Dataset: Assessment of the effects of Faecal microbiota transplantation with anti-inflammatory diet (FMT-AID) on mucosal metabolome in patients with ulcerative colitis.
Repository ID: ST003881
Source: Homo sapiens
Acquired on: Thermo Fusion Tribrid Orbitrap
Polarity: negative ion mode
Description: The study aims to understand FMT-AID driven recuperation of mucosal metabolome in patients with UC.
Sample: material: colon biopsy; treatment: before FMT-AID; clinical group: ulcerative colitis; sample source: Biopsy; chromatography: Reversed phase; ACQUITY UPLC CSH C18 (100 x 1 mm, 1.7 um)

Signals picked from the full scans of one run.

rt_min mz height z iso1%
8.13 225.8974 7.4e3 - -
8.13 156.0301 6.2e3 - -
8.16 261.1345 9.7e4 - -
8.16 335.1082 4.0e4 - -
8.16 360.1302 3.3e4 - -
8.16 686.3734 2.7e4 - -
8.16 625.2993 2.1e4 - -
8.16 457.3034 2.1e4 - -
8.16 112.9990 1.5e4 - -
8.16 303.1387 1.5e4 - -
8.16 258.0205 1.3e4 - -
8.16 90.9972 1.0e4 - -
8.16 469.2308 9.8e3 - -
8.16 300.9024 6.3e3 - -
8.16 109.0293 6.1e3 - -
8.19 173.0819 1.0e5 - -
8.19 659.7864 8.5e4 2 76
8.19 156.1029 4.6e4 - -
8.19 441.3084 4.2e4 - -
8.19 211.0547 4.0e4 - -
8.19 364.1251 3.1e4 - -
8.19 369.2186 2.8e4 - -
8.19 700.3893 2.8e4 - -
8.19 535.2414 2.7e4 - -
8.19 486.2573 2.1e4 - -
8.19 273.0883 1.9e4 - -
8.19 268.0803 1.6e4 - -
8.19 229.1082 9.4e3 - -
8.19 561.2238 9.1e3 - -
8.19 259.9338 6.6e3 - -
8.22 649.7703 4.5e4 2 60
8.22 171.0121 2.8e4 - -
8.22 437.2408 2.4e4 - -
8.22 528.2678 2.3e4 - -
8.22 266.1036 9.3e3 - -
8.22 265.0719 9.3e3 - -
8.22 188.9863 6.3e3 - -
8.25 880.4299 3.3e4 - -
8.25 190.0874 3.0e4 - -
8.25 701.3195 1.9e4 - -
